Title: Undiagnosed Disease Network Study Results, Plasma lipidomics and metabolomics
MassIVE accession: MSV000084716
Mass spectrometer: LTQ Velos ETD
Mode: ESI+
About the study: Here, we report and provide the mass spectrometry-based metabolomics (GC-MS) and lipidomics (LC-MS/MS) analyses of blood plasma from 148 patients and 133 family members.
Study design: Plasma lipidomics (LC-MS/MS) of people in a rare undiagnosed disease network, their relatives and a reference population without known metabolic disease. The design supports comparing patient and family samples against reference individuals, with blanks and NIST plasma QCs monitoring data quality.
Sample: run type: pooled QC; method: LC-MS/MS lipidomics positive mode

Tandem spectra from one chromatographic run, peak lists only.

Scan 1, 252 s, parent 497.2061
BIG PEAKS (over 50%): [419.1182, 465.1018]
MID-SIZE PEAKS (10 to 50%): [196.9709, 401.1432, 447.0627, 479.1066]
SMALL PEAKS (up to 10%): [301.1111, 440.0578, 441.0525, 466.0893]

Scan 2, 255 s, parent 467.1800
BIG PEAKS (over 50%): [435.1598, 467.1847]
MID-SIZE PEAKS (10 to 50%): [332.1337, 333.1363, 379.0970, 389.1991, 411.1220]
SMALL PEAKS (up to 10%): [181.0260, 315.1243, 331.1294, 371.1888, 377.0895, 378.0947, 387.1953, 406.3484, 433.1575, 434.1574, 449.1756]

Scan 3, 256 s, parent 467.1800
BIG PEAKS (over 50%): [388.1608, 389.1408, 434.1329, 435.0874]
MID-SIZE PEAKS (10 to 50%): [387.1586, 410.0766, 411.0718, 433.1356]
SMALL PEAKS (up to 10%): [332.2098, 333.1281, 378.0492, 379.1624, 409.0988]

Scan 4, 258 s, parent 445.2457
BIG PEAKS (over 50%): [427.4066, 429.0425]
MID-SIZE PEAKS (10 to 50%): [168.1940, 255.0957, 343.2740, 371.7024, 385.1917, 402.4556, 436.8311, 443.2466]
SMALL PEAKS (up to 10%): [95.1112, 156.0629, 211.1047, 289.2743, 375.1081, 404.0421, 404.7916, 413.3385]

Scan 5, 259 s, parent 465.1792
BIG PEAKS (over 50%): [387.1051, 433.0668]
MID-SIZE PEAKS (10 to 50%): [409.0271]
SMALL PEAKS (up to 10%): [331.0896, 377.0950]

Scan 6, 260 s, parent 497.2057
BIG PEAKS (over 50%): [419.1187, 465.0954]
MID-SIZE PEAKS (10 to 50%): [196.9772, 401.1435, 447.0609, 479.0905]
SMALL PEAKS (up to 10%): [301.0427, 440.0709, 441.0509, 466.1039]

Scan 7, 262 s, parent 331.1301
BIG PEAKS (over 50%): [174.9491, 275.0198]
MID-SIZE PEAKS (10 to 50%): [231.0280]
SMALL PEAKS (up to 10%): [83.0544, 100.9840, 180.9644, 226.9998, 301.1457, 313.1733]

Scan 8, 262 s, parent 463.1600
BIG PEAKS (over 50%): [407.1024]
MID-SIZE PEAKS (10 to 50%): [275.0082, 351.0397, 463.1649]

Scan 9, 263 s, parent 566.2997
BIG PEAKS (over 50%): [465.0699]
MID-SIZE PEAKS (10 to 50%): [525.0355, 548.2385]
SMALL PEAKS (up to 10%): [329.9656, 451.1949, 452.2051, 466.2414, 467.1911, 491.0718, 493.2488, 498.0945, 503.1769, 506.1710, 507.0143, 510.1515, 531.4733, 547.1801, 549.2361]

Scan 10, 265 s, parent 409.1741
BIG PEAKS (over 50%): [331.0978, 377.0175]
SMALL PEAKS (up to 10%): [245.1309, 352.0589, 353.0438, 391.0358]

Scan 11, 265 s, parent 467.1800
BIG PEAKS (over 50%): [333.1360, 389.1987, 435.1594, 467.1846]
MID-SIZE PEAKS (10 to 50%): [331.1313, 332.1341, 371.1882, 378.0950, 379.0973, 411.1214]
SMALL PEAKS (up to 10%): [117.0100, 315.1252, 323.0321, 387.1920, 388.1968, 433.1559, 434.1559, 449.1729]

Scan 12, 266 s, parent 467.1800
BIG PEAKS (over 50%): [388.1440, 389.1250, 434.1147, 435.0821]
MID-SIZE PEAKS (10 to 50%): [387.1367, 410.0594, 411.0420, 433.1971]
SMALL PEAKS (up to 10%): [332.0793, 333.1583, 378.0831, 409.0846]

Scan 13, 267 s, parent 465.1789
BIG PEAKS (over 50%): [387.1780, 433.1532]
MID-SIZE PEAKS (10 to 50%): [409.1146]
SMALL PEAKS (up to 10%): [331.1449, 377.0994]

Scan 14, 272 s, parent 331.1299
BIG PEAKS (over 50%): [174.9594, 275.0185]
MID-SIZE PEAKS (10 to 50%): [226.9673, 231.0169]
SMALL PEAKS (up to 10%): [83.0828, 100.9667, 180.9454, 275.7387, 301.1177, 313.1669]

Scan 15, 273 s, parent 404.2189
BIG PEAKS (over 50%): [386.2701, 387.2321]
MID-SIZE PEAKS (10 to 50%): [123.0450, 360.2965, 369.0359]
SMALL PEAKS (up to 10%): [187.0928, 252.1673, 257.1306, 297.3494, 298.1334, 306.0067, 316.1798, 326.9474, 333.3430, 348.0681, 349.2724, 380.9539, 395.8076]

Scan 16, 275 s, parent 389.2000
BIG PEAKS (over 50%): [333.1360]
MID-SIZE PEAKS (10 to 50%): [332.1339, 389.1986]
SMALL PEAKS (up to 10%): [175.0152, 176.0188, 177.0197, 231.0780, 232.0815, 233.0833, 276.0711, 277.0732, 331.1293]

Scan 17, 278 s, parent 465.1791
BIG PEAKS (over 50%): [387.1099, 433.0985]
MID-SIZE PEAKS (10 to 50%): [409.0579]
SMALL PEAKS (up to 10%): [331.0939, 369.1457, 377.0549, 447.1873]

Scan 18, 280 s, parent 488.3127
BIG PEAKS (over 50%): [102.1275]
SMALL PEAKS (up to 10%): [343.0998, 425.1398, 443.1513]

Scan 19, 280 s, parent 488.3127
BIG PEAKS (over 50%): [102.0871]
MID-SIZE PEAKS (10 to 50%): [425.1409, 432.1986, 470.2175]
SMALL PEAKS (up to 10%): [376.1400, 387.1678, 414.3396, 426.2195, 429.1272, 430.2955, 431.2950, 433.0491, 444.3398, 453.3007, 471.1601, 479.3701]

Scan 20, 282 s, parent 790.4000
BIG PEAKS (over 50%): [773.2935]
MID-SIZE PEAKS (10 to 50%): [175.0758, 233.1518, 291.1365, 407.2713, 772.1775]
SMALL PEAKS (up to 10%): [349.2260, 404.7062, 409.1001, 523.3054, 603.3023, 605.5255, 693.0745, 705.1386, 715.5331, 750.8752, 758.4780, 760.0776]

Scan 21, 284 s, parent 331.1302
BIG PEAKS (over 50%): [174.9903, 275.0833]
MID-SIZE PEAKS (10 to 50%): [231.0841]
SMALL PEAKS (up to 10%): [83.0362, 101.1018, 181.1123, 227.0091, 275.9384, 313.3028]

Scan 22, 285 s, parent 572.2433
BIG PEAKS (over 50%): [186.0581]
SMALL PEAKS (up to 10%): [104.1069, 164.9297, 184.0731]

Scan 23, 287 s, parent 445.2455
BIG PEAKS (over 50%): [427.3240, 429.1294]
MID-SIZE PEAKS (10 to 50%): [129.1285, 231.0095, 313.2936, 325.2855, 333.1790, 342.1803, 354.0585, 360.0702, 386.1921, 387.1653, 402.3469, 403.4229, 409.4071, 428.5039, 436.7566]
SMALL PEAKS (up to 10%): [389.1384]

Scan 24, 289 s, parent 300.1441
BIG PEAKS (over 50%): [282.1805, 283.1671]
MID-SIZE PEAKS (10 to 50%): [125.9195, 168.1582, 254.1487]
SMALL PEAKS (up to 10%): [121.9629, 129.0764, 140.0315, 140.8754, 170.0942, 199.0816, 212.0839, 221.7757, 241.1371, 242.2491, 272.2527, 273.8037, 284.0431]

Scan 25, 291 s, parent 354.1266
BIG PEAKS (over 50%): [231.0792, 322.1137, 336.3112]
MID-SIZE PEAKS (10 to 50%): [121.1188, 175.1357, 210.1250, 211.0363, 222.2187, 227.0907, 230.2080, 294.1573, 295.2094, 296.3548, 308.3285, 313.1566, 318.3589, 335.3873, 337.1420]

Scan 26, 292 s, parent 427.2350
BIG PEAKS (over 50%): [328.8343]
MID-SIZE PEAKS (10 to 50%): [111.0439]
SMALL PEAKS (up to 10%): [95.8680, 101.0595, 102.1139, 111.0761, 116.0610, 129.0542, 139.1710, 195.0977, 223.9476, 226.8853, 229.8574, 288.8616, 291.3315, 304.3552, 306.8517, 323.7745]

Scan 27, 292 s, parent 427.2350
BIG PEAKS (over 50%): [269.2717, 409.2237]
MID-SIZE PEAKS (10 to 50%): [111.0461, 128.9995, 287.2914, 315.2750, 328.8879, 367.1425, 368.9466, 390.8966, 410.3380]
SMALL PEAKS (up to 10%): [195.0844, 297.2096, 358.1881, 385.3406, 391.9625, 395.2713, 418.8787]

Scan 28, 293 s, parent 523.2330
BIG PEAKS (over 50%): [442.8088, 460.8185]
MID-SIZE PEAKS (10 to 50%): [139.1124, 185.0840, 214.1445, 227.0356, 256.1697, 331.1304, 347.2874, 362.8418, 385.2929, 409.1737, 410.1742, 427.1866, 518.4149]

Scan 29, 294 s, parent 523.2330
BIG PEAKS (over 50%): [465.1543]
MID-SIZE PEAKS (10 to 50%): [335.3206, 348.3869, 385.2892, 409.0405, 463.0786, 477.1780, 486.3341, 504.4574, 505.3116]
SMALL PEAKS (up to 10%): [386.9314, 425.1570, 464.1717, 467.2249, 481.1852, 482.0210, 485.1038, 487.3820]

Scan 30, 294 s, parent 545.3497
BIG PEAKS (over 50%): [96.0806]
MID-SIZE PEAKS (10 to 50%): [97.0839]
SMALL PEAKS (up to 10%): [153.1842, 159.0869, 177.2172, 184.0748, 350.2779, 359.7748, 449.0240, 449.0453, 485.1221]
